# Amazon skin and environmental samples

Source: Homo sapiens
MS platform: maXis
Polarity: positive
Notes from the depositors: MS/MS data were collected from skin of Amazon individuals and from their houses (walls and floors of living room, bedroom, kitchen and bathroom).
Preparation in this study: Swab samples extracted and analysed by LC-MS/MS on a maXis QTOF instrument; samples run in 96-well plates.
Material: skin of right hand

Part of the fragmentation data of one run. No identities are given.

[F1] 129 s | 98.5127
m/z, I (%)
81.071, 100
87.008, 92
89.085, 20

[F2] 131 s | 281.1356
m/z, I (%)
148.078, 33
149.022, 65
150.027, 31
170.051, 34
191.027, 31
223.093, 44
240.158, 38
247.137, 34
261.118, 33
281.135, 100

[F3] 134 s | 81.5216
m/z, I (%)
79.020, 100

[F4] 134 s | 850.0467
m/z, I (%)
299.936, 44
353.037, 44
361.945, 48
379.025, 44
431.947, 46
523.965, 42
595.895, 39
698.686, 39
807.997, 100
808.995, 66

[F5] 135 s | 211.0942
m/z, I (%)
93.076, 93
109.107, 71
113.063, 73
123.121, 76
130.089, 90
155.102, 71
162.036, 72
181.065, 73
193.125, 77
195.101, 100

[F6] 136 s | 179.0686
m/z, I (%)
93.075, 100
99.080, 85
105.038, 74
109.099, 63
132.078, 55
139.061, 81
147.979, 68
158.063, 66
162.093, 77
163.075, 77

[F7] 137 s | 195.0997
m/z, I (%)
108.966, 82
109.027, 70
117.039, 77
137.098, 89
149.966, 89
152.148, 100
163.035, 71
179.110, 70
185.084, 75
191.002, 72

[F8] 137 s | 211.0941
m/z, I (%)
99.046, 44
146.043, 45
154.057, 51
166.993, 44
167.068, 47
171.991, 42
175.149, 44
180.128, 47
195.101, 42
211.097, 100

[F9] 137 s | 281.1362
m/z, I (%)
83.086, 27
139.112, 27
163.047, 29
171.118, 26
210.061, 27
221.077, 36
221.162, 28
223.093, 55
265.143, 28
281.135, 100

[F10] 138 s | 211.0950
m/z, I (%)
84.879, 75
117.037, 61
130.093, 100
141.058, 61
153.094, 59
166.118, 58
181.066, 60
188.036, 89
195.113, 65
201.058, 66

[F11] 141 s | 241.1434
m/z, I (%)
101.060, 26
143.113, 25
149.096, 32
163.083, 27
173.125, 28
181.050, 36
181.085, 32
202.108, 33
225.147, 37
241.141, 100

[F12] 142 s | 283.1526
m/z, I (%)
103.055, 19
117.092, 18
149.133, 18
167.070, 28
223.095, 46
243.144, 17
265.143, 34
267.164, 21
278.817, 19
283.151, 100

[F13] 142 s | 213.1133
m/z, I (%)
85.064, 46
130.084, 87
143.117, 49
153.052, 47
153.092, 50
169.085, 97
170.117, 100
177.093, 60
189.065, 46
195.110, 64

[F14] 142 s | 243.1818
m/z, I (%)
102.090, 38
123.086, 25
139.119, 27
179.105, 30
183.104, 28
202.107, 33
207.140, 35
215.055, 30
225.143, 47
243.182, 100

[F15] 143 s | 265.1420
m/z, I (%)
98.985, 61
99.046, 69
107.086, 100
109.103, 70
120.080, 73
177.096, 67
226.052, 72
231.134, 66
249.109, 76
249.152, 82

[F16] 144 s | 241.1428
m/z, I (%)
125.093, 41
140.049, 33
149.096, 35
153.098, 30
181.081, 37
183.145, 33
193.138, 32
207.138, 37
223.094, 42
241.140, 100

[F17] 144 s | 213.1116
m/z, I (%)
101.062, 28
125.990, 41
131.088, 30
153.091, 26
154.123, 51
173.048, 30
179.106, 36
192.073, 26
195.102, 52
213.109, 100

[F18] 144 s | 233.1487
m/z, I (%)
102.010, 48
115.051, 45
143.060, 46
155.070, 48
159.064, 44
173.098, 100
204.094, 49
215.140, 51
216.157, 82
233.147, 99

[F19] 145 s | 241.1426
m/z, I (%)
109.101, 27
123.081, 45
125.135, 29
181.086, 28
205.084, 45
205.121, 48
217.013, 35
223.101, 47
223.128, 30
241.140, 100

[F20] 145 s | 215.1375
m/z, I (%)
109.065, 44
133.105, 32
137.098, 44
155.106, 54
173.082, 40
179.104, 50
181.084, 40
196.125, 51
197.117, 56
215.138, 100

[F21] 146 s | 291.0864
m/z, I (%)
123.045, 87
139.039, 100
147.045, 81
155.107, 52
165.054, 85
195.146, 44
207.065, 55
207.098, 54
233.153, 48
241.086, 44

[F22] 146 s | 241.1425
m/z, I (%)
94.067, 18
165.089, 21
181.084, 39
183.102, 35
207.138, 18
222.174, 19
223.132, 21
225.111, 24
225.150, 31
241.143, 100

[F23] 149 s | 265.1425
m/z, I (%)
95.054, 21
113.137, 20
150.066, 20
153.093, 20
183.109, 34
186.056, 20
235.096, 22
245.116, 20
247.093, 21
265.139, 100

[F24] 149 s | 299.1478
m/z, I (%)
127.072, 24
210.130, 25
224.101, 29
235.102, 26
257.249, 41
258.078, 30
265.140, 26
268.070, 40
283.171, 100
299.144, 91

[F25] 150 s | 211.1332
m/z, I (%)
95.089, 27
113.064, 29
130.089, 30
137.066, 26
151.113, 25
153.089, 28
169.121, 37
193.084, 32
193.128, 42
211.136, 100

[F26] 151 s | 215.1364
m/z, I (%)
137.098, 18
155.107, 20
156.107, 17
172.130, 13
181.085, 13
197.117, 12
199.059, 12
199.099, 12
199.160, 16
215.138, 100

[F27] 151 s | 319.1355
m/z, I (%)
137.062, 21
182.055, 16
185.085, 14
197.078, 38
210.081, 20
282.099, 19
283.155, 25
302.191, 16
309.167, 15
319.136, 100

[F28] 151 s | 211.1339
m/z, I (%)
93.072, 41
99.044, 90
125.099, 45
135.080, 100
151.115, 42
154.096, 59
174.944, 45
193.081, 48
193.127, 56
195.129, 42

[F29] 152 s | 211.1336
m/z, I (%)
93.069, 20
95.052, 33
123.081, 29
153.091, 40
158.070, 22
167.116, 20
193.085, 26
193.123, 30
195.149, 20
211.131, 100

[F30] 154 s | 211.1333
m/z, I (%)
95.047, 48
96.084, 35
135.083, 47
135.119, 37
153.091, 62
169.123, 38
180.074, 44
193.084, 49
193.124, 68
211.137, 100

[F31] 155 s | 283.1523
m/z, I (%)
95.087, 8
173.103, 5
183.107, 8
208.135, 5
249.147, 10
265.144, 14
266.140, 6
267.101, 5
267.156, 9
283.151, 100

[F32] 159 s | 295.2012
m/z, I (%)
86.062, 16
125.059, 18
125.107, 23
160.125, 17
198.115, 18
199.115, 17
251.128, 19
274.113, 16
279.158, 17
295.201, 100

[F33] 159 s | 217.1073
m/z, I (%)
97.107, 19
111.046, 20
125.097, 30
145.103, 17
157.094, 20
158.080, 38
173.082, 19
201.113, 24
207.078, 17
217.107, 100

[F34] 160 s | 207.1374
m/z, I (%)
97.070, 22
97.103, 22
119.089, 22
135.089, 21
147.114, 18
149.097, 32
151.115, 17
152.060, 17
191.109, 20
207.140, 100

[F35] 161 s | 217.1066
m/z, I (%)
95.088, 30
111.045, 35
139.115, 27
155.105, 30
157.086, 38
158.082, 34
173.080, 57
197.103, 27
201.112, 32
217.106, 100

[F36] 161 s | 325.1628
m/z, I (%)
151.073, 42
205.123, 41
249.154, 37
267.268, 31
285.276, 37
289.146, 34
306.166, 31
307.146, 89
323.143, 100
325.165, 95

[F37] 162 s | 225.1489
m/z, I (%)
123.080, 92
137.092, 78
140.042, 64
148.085, 79
149.097, 88
155.069, 96
181.120, 61
191.146, 82
207.101, 67
207.137, 100

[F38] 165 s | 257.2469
m/z, I (%)
109.104, 51
139.112, 53
143.067, 48
153.090, 60
163.114, 43
183.099, 50
193.121, 44
221.114, 69
239.164, 53
257.245, 100

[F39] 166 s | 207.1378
m/z, I (%)
105.073, 31
107.051, 31
145.100, 38
149.096, 48
151.110, 44
161.098, 32
191.147, 31
195.062, 31
195.129, 30
207.136, 100

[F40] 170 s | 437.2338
m/z, I (%)
95.069, 10
193.083, 11
225.108, 13
279.122, 17
304.177, 15
316.166, 17
343.654, 14
383.252, 13
384.218, 11
437.236, 100

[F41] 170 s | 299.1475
m/z, I (%)
143.070, 49
149.068, 51
203.069, 40
239.235, 43
245.115, 41
257.246, 77
258.256, 48
265.145, 46
297.166, 71
299.147, 100

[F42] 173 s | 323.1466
m/z, I (%)
181.095, 48
183.103, 72
199.066, 35
217.136, 38
220.083, 35
226.115, 36
237.057, 44
244.099, 42
321.140, 53
323.147, 100

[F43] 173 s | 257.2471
m/z, I (%)
121.096, 40
123.086, 41
141.099, 36
158.118, 39
159.119, 35
169.049, 37
181.089, 46
221.112, 35
241.101, 42
257.245, 100

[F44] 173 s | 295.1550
m/z, I (%)
95.051, 26
124.076, 20
125.083, 17
153.096, 16
165.998, 17
178.073, 16
208.081, 17
211.074, 23
293.130, 16
295.151, 100

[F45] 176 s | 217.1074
m/z, I (%)
83.086, 29
111.048, 41
113.099, 36
125.095, 33
139.113, 70
155.070, 41
157.129, 47
173.080, 60
205.098, 33
217.105, 100

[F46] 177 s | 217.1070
m/z, I (%)
111.045, 19
139.113, 19
141.096, 18
155.073, 25
157.119, 19
173.080, 28
196.084, 18
199.092, 20
201.105, 19
217.105, 100

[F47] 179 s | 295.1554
m/z, I (%)
139.048, 25
193.121, 26
211.074, 37
221.150, 24
228.149, 22
237.096, 25
277.118, 37
279.135, 36
279.168, 28
295.156, 100

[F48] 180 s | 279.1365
m/z, I (%)
135.085, 53
149.024, 66
159.116, 67
200.056, 52
203.103, 57
211.075, 100
243.154, 77
245.137, 56
258.088, 53
263.142, 83

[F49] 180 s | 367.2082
m/z, I (%)
123.080, 19
165.093, 13
185.114, 17
236.142, 57
331.194, 19
349.213, 21
351.213, 17
359.159, 14
365.195, 59
367.208, 100

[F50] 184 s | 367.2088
m/z, I (%)
101.059, 23
149.057, 17
149.093, 18
236.139, 20
307.148, 18
349.194, 25
351.173, 20
365.154, 24
365.189, 23
367.206, 100

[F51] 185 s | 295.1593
m/z, I (%)
124.075, 16
139.051, 19
139.079, 12
159.119, 14
194.122, 19
197.086, 12
258.114, 12
277.146, 14
279.134, 12
295.162, 100

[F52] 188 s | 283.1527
m/z, I (%)
99.045, 22
125.064, 23
149.097, 25
163.111, 33
207.101, 17
225.111, 19
261.044, 20
265.144, 37
270.052, 20
283.152, 100

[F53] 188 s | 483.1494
m/z, I (%)
137.061, 6
155.072, 5
181.050, 100
182.052, 11
199.059, 9
231.065, 8
267.155, 10
325.091, 6
343.101, 15
344.107, 6

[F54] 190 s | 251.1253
m/z, I (%)
99.045, 16
107.090, 19
122.111, 18
149.096, 17
169.093, 29
177.087, 21
233.120, 17
234.117, 23
234.149, 20
251.126, 100

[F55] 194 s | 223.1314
m/z, I (%)
95.088, 20
99.048, 26
121.101, 27
123.083, 28
130.048, 20
163.131, 31
206.130, 20
207.135, 33
215.111, 23
223.130, 100

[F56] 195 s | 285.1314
m/z, I (%)
95.084, 13
111.045, 10
161.131, 11
167.105, 9
223.129, 8
231.138, 8
249.146, 8
267.159, 9
279.058, 10
285.129, 100

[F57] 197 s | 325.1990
m/z, I (%)
95.088, 45
109.101, 63
127.072, 42
158.103, 47
167.108, 50
191.104, 49
207.137, 52
291.193, 52
309.209, 43
325.198, 100

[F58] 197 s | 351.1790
m/z, I (%)
99.046, 14
123.082, 12
181.068, 15
209.094, 11
251.120, 16
293.168, 12
310.090, 32
335.193, 13
349.163, 20
351.177, 100

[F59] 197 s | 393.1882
m/z, I (%)
193.146, 28
197.125, 40
205.125, 41
215.128, 30
247.062, 36
260.120, 30
272.197, 30
289.171, 31
391.212, 56
393.188, 100

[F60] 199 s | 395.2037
m/z, I (%)
151.073, 10
183.094, 10
205.129, 9
207.104, 15
209.106, 10
211.091, 10
359.183, 11
377.196, 11
393.192, 37
395.203, 100
